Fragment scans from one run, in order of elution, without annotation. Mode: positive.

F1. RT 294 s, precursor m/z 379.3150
379.317 100
362.260 2
362.212 4
361.224 2
319.221 3
296.176 4
296.160 2
278.187 4
257.003 3
250.082 2
236.142 1
214.956 9
127.091 3
59.065 2

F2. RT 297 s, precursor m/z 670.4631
670.472 100
653.470 30
653.421 5
625.409 6
607.474 11
607.439 1
585.484 10
519.364 19
501.380 2
501.353 5
385.292 6
355.238 1
239.239 2
119.085 7

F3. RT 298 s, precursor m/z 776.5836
776.576 100
774.127 1
758.569 10
716.416 1
617.176 1
591.359 2
184.073 12

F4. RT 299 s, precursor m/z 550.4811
550.482 100
515.494 6
515.439 42
494.248 19
490.264 6
438.201 10
429.374 3
165.089 3
132.142 3
132.134 3
88.113 51
88.077 2

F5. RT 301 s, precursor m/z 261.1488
261.150 14
226.183 26
226.114 16
208.170 25
160.034 43
160.000 48
159.040 13
159.018 13
159.000 43
140.998 12
140.004 12
100.975 10
99.978 64
98.976 100

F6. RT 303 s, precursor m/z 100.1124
100.114 90
83.087 82
55.058 100
53.042 5

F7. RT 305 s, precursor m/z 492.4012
492.399 100
475.296 50
475.224 3
419.234 21
363.174 27
307.110 10
251.042 10
149.022 4
102.129 79
101.112 3
88.113 3
74.098 4
60.085 3
59.063 8

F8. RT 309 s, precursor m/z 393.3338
393.330 100
375.369 5
281.167 13
280.160 8
255.908 5
169.036 4
168.038 10
167.030 6
151.029 28
150.027 48
149.023 51
109.103 3
71.089 3
57.072 3

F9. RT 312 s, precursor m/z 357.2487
357.249 100
348.245 35
340.359 9
340.351 4
340.314 8
222.024 5
166.094 3
162.946 20
162.934 4
136.927 5
118.922 9
102.100 5
88.112 6
59.064 11

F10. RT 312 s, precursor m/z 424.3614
424.359 100
407.386 4
407.354 7
407.343 9
407.327 25
407.216 3
325.280 12
239.147 81
195.124 5
133.086 17
89.063 11

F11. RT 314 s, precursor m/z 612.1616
612.156 82
595.163 14
595.129 24
487.065 9
373.085 6
371.096 6
355.069 100
299.060 10
297.082 58
281.050 98
267.001 13
265.013 5
223.064 27
207.032 11

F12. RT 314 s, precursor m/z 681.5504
681.551 100
664.447 2
622.477 32
498.486 20
492.484 1
474.458 3
468.481 3

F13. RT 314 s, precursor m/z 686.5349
686.528 36
676.540 17
675.543 100
645.289 7
639.452 8
638.451 54
515.473 7
514.459 28
184.073 52

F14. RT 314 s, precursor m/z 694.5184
694.514 100
664.984 7
664.965 5
654.417 3
621.351 1
579.534 33
492.482 7
474.464 5
220.177 1
219.177 2
74.097 2

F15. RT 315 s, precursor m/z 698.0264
698.024 18
639.453 100
638.450 91
638.156 11
515.464 44
514.458 66

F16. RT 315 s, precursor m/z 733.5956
675.543 100
429.365 5
184.073 56

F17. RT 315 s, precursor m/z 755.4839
755.478 100
697.520 74
638.447 29
572.495 4
514.457 11

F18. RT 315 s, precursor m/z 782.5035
782.493 44
764.560 4
723.501 4
720.513 6
697.519 100
638.449 25
617.408 8
514.458 12
184.072 19

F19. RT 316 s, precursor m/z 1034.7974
1034.807 10
698.505 6
697.523 100
644.321 16
644.292 7
643.318 12
638.447 25
413.272 4

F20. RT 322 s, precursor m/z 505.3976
505.398 100
74.096 3
59.064 43

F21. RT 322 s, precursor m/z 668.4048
668.405 20
651.382 100
633.501 8
595.322 27
539.258 12
253.118 7
231.077 7
215.146 5
159.080 7

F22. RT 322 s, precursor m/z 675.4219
675.423 100
184.074 89

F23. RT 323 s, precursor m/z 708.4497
706.310 6
706.286 5
691.473 5
691.336 5
649.496 100
648.504 9
621.349 16
621.329 12
593.522 24
525.510 54
519.489 6
501.490 6
495.492 11
88.112 32

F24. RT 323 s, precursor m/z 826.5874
826.588 100
808.629 8
808.579 26
767.554 6
767.515 2
724.546 4
723.537 6
700.486 1
643.529 5
184.074 14

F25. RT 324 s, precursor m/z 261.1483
261.149 13
202.099 7
201.055 28
201.023 17
200.028 7
160.002 17
159.031 28
158.997 21
140.001 20
107.072 11
99.979 12
98.976 100

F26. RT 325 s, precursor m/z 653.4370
469.372 12
469.344 24
207.072 8
119.086 100
59.066 17

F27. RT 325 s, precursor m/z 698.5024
653.436 30
639.452 100
638.452 14
638.152 36
594.174 6
594.148 4
515.463 56
514.445 9
119.088 7

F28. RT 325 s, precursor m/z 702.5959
684.552 6
185.076 23
184.073 100

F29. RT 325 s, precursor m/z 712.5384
702.590 4
701.557 100
701.471 5
700.485 13
665.467 17
664.471 30
664.450 11
653.442 9
571.468 20
541.488 5
540.474 26
266.170 8
184.073 56
59.064 4

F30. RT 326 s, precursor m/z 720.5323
720.530 100
718.214 3
691.498 2
690.993 6
680.449 2
621.334 5
605.550 3
518.497 8
500.495 5
346.016 2
313.140 4
280.266 2
184.074 5
100.113 4

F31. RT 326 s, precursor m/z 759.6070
701.559 100
701.479 9
699.533 11
640.460 11
185.079 10
184.073 59

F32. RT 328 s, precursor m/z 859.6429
859.637 42
469.364 19
413.266 100

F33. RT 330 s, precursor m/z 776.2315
776.231 100
741.187 11
617.185 13
593.459 12
503.102 9
445.117 26
429.089 24
371.100 37
355.070 36
341.016 12
297.079 8
281.052 15
267.001 8
184.073 31

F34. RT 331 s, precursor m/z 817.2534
817.250 77
800.527 70
782.527 14
757.509 22
744.455 37
688.389 42
632.327 55
564.347 12
526.289 26
470.231 19
219.173 100
217.158 12
179.106 39
59.065 18

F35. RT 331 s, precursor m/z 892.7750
875.553 25
615.525 100
614.522 31
613.521 20

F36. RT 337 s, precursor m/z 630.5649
630.573 44
613.545 75
595.530 35
577.513 12
574.399 5
521.493 49
493.501 100
475.489 48
457.481 11
367.367 4
363.360 6
335.329 6
325.315 5
255.227 5

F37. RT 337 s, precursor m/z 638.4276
638.434 100
621.308 88
565.250 14
509.186 19
453.124 6
271.203 4
88.114 22

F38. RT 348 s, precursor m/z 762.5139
704.533 4
621.486 83
577.516 100
184.073 31

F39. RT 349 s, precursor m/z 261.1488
226.155 11
220.092 7
201.181 10
201.028 17
160.037 12
160.002 12
159.033 21
158.996 39
152.098 23
141.003 34
140.006 14
99.979 26
98.975 100
88.114 10

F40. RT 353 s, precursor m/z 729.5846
729.582 100
670.500 3
546.512 1
545.504 1
520.518 3
502.495 2
184.074 27

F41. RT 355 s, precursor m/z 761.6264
761.625 15
703.574 100
184.074 26

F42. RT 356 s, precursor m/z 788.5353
788.533 100
730.533 5
647.502 56
603.534 61
184.072 5

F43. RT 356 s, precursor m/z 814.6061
756.552 100
629.539 36
628.535 6
627.532 4
184.073 14

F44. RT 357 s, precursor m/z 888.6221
888.632 29
870.633 4
830.570 100
184.073 11

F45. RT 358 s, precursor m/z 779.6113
761.592 4
720.462 44
596.472 35
595.468 6
574.491 7
184.073 100

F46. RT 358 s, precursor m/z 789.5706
731.535 4
648.509 52
647.497 4
604.536 100
603.530 11
184.073 10

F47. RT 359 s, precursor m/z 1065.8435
1065.846 73
725.553 74
714.557 4
704.581 9
703.573 100
666.490 9
184.073 13

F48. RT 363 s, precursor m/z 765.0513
765.047 36
756.561 14
745.477 17
734.044 8
726.564 13
725.555 96
706.527 5
666.486 21
624.508 100
623.502 41
621.488 13
542.485 11
337.269 6
184.071 7

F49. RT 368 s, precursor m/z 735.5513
718.584 10
706.015 22
682.458 8
676.526 97
675.231 16
666.483 8
617.178 100
616.178 22
552.534 43
528.519 17
520.501 13
219.174 16
185.074 9
184.074 26

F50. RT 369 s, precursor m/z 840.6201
840.616 30
782.569 100
655.559 6
184.073 11

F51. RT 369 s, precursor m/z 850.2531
850.249 100
819.026 5
815.211 11
806.575 9
798.037 5
763.456 6
752.581 4
445.118 17
429.089 17
371.101 32
355.071 36
281.051 10
266.998 6
184.074 13

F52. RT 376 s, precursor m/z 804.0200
784.566 41
783.570 100
782.569 67
745.502 7
745.471 13
621.482 13
185.077 8
184.073 47

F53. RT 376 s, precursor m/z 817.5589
809.580 4
808.582 4
807.573 17
806.570 100
769.477 18
645.484 14
184.073 25

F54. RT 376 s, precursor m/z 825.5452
825.542 100
807.600 1
806.583 4
697.909 2
697.416 4
642.524 3
623.514 4
623.490 2
579.534 1
550.330 12
543.333 1
478.333 10
478.310 2
184.074 5

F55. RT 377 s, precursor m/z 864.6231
864.620 21
806.570 100
184.074 10

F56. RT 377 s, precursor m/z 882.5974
882.601 100
865.583 7
783.574 21
782.572 40
605.549 55
184.073 16

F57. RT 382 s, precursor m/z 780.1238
760.575 57
759.572 100
758.570 65
721.476 28
597.486 21
575.503 5
185.076 5
184.073 36

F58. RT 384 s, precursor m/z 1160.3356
1160.335 57
805.561 6
804.552 41
782.566 28
781.554 24
780.545 100
759.572 7
758.570 50
721.477 7
184.072 7

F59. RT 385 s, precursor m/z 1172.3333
1172.330 100
829.535 14
828.542 31
808.565 9
806.549 9
805.548 27
804.543 77
782.572 36
782.550 9
781.552 36
780.550 98
758.565 67
721.464 10
184.072 12

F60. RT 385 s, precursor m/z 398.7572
319.195 100
295.194 9
163.010 4

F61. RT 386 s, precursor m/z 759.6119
757.144 15
497.344 4
185.075 40
184.962 5
184.073 100
125.000 10
86.098 4

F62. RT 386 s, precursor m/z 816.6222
816.614 26
758.568 100
631.560 7
184.073 14

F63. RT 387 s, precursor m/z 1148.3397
1148.338 33
781.555 8
780.552 100
759.574 6
758.567 76
721.482 7
597.487 5
184.074 6

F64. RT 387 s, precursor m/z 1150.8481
1150.844 9
785.581 12
784.581 44
783.574 20
782.560 16
781.562 8
761.588 6
760.577 26
759.571 75
758.567 100
184.074 11

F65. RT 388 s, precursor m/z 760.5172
758.141 7
186.078 27
185.076 54
184.073 100
125.000 6

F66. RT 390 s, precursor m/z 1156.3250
1156.321 100
808.586 3
808.568 2
786.584 4
785.585 4
784.599 5
780.542 3
777.529 3
761.610 2
761.566 11
760.573 34
759.569 35
758.565 30
184.073 5

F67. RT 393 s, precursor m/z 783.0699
781.552 8
780.544 9
759.574 7
758.567 10
185.076 8
184.073 100

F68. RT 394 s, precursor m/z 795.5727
785.587 14
784.584 100
783.570 6
782.570 6
759.567 4
747.490 15
623.499 10
184.073 24

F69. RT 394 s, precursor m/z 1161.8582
1161.844 100
807.569 24
806.568 50
785.586 26
784.584 46
782.569 14
781.554 46
780.547 74
760.580 6
759.571 40
758.570 66
747.510 6
721.464 6
184.073 16

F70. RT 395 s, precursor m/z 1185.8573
1185.845 100
820.584 3
808.572 5
807.573 26
806.570 49
804.549 6
785.591 4
784.589 10
782.569 6
781.550 11
780.551 23
758.570 8
747.489 5
721.475 4

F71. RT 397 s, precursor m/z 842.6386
842.634 22
784.583 100
184.074 11

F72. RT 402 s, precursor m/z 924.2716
924.263 100
889.235 13
864.522 3
809.569 4
519.142 3
503.101 5
445.114 18
429.093 18
371.098 23
355.071 24
341.020 7
297.081 3
281.053 4
267.003 3

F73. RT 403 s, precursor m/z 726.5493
709.500 5
708.526 11
585.515 66
584.510 8
583.509 6
486.289 9
485.287 9
366.267 30
365.265 57
364.262 40
363.281 75
362.277 100
361.273 57
280.272 4

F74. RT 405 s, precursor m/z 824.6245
824.613 53
766.573 100
184.073 14

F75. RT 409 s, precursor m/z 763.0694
186.078 16
185.076 35
184.073 100

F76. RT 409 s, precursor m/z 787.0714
787.070 10
783.553 4
782.567 7
762.591 8
761.605 9
761.578 19
760.583 29
757.518 5
504.344 9
478.326 4
186.077 11
185.077 23
184.073 100

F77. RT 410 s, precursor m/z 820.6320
762.589 100
761.584 20
185.076 10
184.073 58

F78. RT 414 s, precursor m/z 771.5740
761.585 10
760.582 100
723.496 14
599.497 10
185.076 10
184.073 74

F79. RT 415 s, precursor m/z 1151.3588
1151.361 44
783.565 10
782.563 100
761.585 6
760.581 82
723.496 5
184.072 6

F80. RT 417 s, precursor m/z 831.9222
812.605 31
811.603 100
810.600 97
772.564 6
744.584 6
648.568 5
185.076 5
184.074 57

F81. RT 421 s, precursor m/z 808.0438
788.608 47
787.604 100
786.600 76
749.512 14
625.518 10
185.076 5
184.073 35

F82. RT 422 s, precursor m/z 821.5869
811.601 18
810.599 86
809.590 6
808.582 9
786.607 6
773.505 12
680.575 8
649.516 10
185.076 12
184.073 100

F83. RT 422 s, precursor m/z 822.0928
822.091 38
812.609 10
811.600 93
810.600 100
809.574 9
808.593 6
787.611 13
786.601 14
774.510 16
773.510 9
650.519 7
649.527 13
649.507 6
184.074 57

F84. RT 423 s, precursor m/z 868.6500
868.644 26
810.597 100
184.073 10

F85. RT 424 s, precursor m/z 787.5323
785.086 15
525.375 4
185.076 40
184.073 100
125.001 9

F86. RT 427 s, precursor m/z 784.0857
782.571 5
760.586 6
185.076 5
184.073 100

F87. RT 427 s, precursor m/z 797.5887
787.603 12
786.599 100
749.507 14
625.516 10
185.075 7
184.072 73

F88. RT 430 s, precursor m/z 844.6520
844.651 21
786.599 100
184.073 12

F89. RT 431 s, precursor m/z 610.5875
610.585 100
593.507 11
575.493 20
369.354 3
339.282 2
338.274 2
337.268 5
336.262 3
335.258 2
315.281 4
314.277 7
313.273 4
283.265 5
59.064 12

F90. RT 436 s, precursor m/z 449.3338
366.219 6
59.064 100

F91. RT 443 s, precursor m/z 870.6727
812.615 100
184.072 12

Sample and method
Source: Homo sapiens
Material: postmortem serum
Clinical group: Sudden Infant Death Syndrome
Method: positive mode
Title: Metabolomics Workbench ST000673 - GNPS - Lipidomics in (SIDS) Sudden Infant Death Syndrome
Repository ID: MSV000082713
